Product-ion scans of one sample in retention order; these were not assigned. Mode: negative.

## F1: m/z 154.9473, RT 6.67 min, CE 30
59.0138 (999), 154.9473 (448)

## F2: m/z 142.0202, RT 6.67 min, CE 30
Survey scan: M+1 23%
59.0138 (999)

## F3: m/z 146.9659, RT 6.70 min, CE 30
61.9883 (999)

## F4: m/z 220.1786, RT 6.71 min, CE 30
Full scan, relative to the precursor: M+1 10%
59.0138 (999), 220.1786 (700), 178.9853 (273), 61.9883 (168), 61.0180 (77), 60.0171 (75), 123.9019 (62), 176.9970 (60), 174.9923 (53), 175.9958 (45)

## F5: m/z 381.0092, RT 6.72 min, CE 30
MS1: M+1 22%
217.0028 (999), 61.9883 (330), 59.0137 (188), 283.2641 (129), 174.9923 (116), 218.0063 (75), 284.2674 (56)

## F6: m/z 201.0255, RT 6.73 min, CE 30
59.0138 (999), 201.0253 (170), 157.0356 (84), 159.0147 (44), 174.9921 (43)

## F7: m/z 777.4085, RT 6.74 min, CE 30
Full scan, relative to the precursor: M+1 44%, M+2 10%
61.9883 (999)

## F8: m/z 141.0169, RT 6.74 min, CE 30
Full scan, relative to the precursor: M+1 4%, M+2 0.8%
59.0138 (999)

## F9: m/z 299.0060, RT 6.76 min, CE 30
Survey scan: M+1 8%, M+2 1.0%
217.0028 (999), 59.0138 (500), 174.9923 (234), 218.0061 (70)

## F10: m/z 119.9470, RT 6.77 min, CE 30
61.9883 (999), 59.0138 (119), 93.0346 (66)

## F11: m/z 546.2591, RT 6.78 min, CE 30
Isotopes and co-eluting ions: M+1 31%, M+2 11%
61.9883 (999)

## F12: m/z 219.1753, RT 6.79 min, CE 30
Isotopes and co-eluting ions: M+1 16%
219.1752 (999), 59.0138 (916), 174.9922 (326), 217.0029 (185), 175.9957 (108), 60.0171 (101), 178.9852 (49), 61.9882 (41)

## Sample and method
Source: Homo sapiens
MS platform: Thermo Q Exactive Orbitrap
Preparation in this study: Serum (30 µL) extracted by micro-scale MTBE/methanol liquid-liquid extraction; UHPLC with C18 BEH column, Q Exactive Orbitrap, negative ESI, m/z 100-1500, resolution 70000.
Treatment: ayahuasca
Clinical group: treatment-resistant depression
Material: blood serum
Run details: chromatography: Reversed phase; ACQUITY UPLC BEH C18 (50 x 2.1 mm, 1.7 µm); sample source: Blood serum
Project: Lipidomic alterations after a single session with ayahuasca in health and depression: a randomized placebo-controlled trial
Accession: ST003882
